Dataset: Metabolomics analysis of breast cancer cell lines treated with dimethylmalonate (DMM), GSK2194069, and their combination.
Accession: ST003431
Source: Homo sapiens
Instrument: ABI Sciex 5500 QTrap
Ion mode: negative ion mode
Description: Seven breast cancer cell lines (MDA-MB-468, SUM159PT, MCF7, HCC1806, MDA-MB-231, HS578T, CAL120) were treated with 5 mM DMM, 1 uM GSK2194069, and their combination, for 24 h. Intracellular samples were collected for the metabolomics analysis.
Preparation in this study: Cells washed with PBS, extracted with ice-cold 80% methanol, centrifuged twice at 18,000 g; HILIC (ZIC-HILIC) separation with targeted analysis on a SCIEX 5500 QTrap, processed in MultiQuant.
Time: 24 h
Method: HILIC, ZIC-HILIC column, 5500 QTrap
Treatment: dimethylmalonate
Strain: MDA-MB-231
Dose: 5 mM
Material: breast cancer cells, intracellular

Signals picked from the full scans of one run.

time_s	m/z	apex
436	120.012	4.0e4
436	74.007	1.1e4
441	88.040	8.0e3
443	79.957	1.5e4
446	88.040	2.8e4
449	71.014	1.1e6
450	115.004	2.9e6
450	71.014	2.6e5
450	120.012	1.8e4
451	78.960	1.7e3
456	78.960	1.9e3
466	78.960	1.5e3
467	78.960	1.8e3
475	74.007	1.0e3
479	426.020	5.0e3
480	408.011	8.8e3
498	78.960	1.8e3
519	78.960	1.7e3
524	408.011	1.7e2
528	111.009	2.3e6
533	78.960	1.2e3
534	78.960	1.5e3
546	408.011	1.3e2
548	78.960	1.2e3
550	173.009	2.1e5
565	78.960	9.8e2
579	78.960	6.6e2
583	78.960	8.7e2
717	156.078	8.0e1
778	156.078	3.8e4
779	131.083	6.2e5
934	173.009	6.6e3
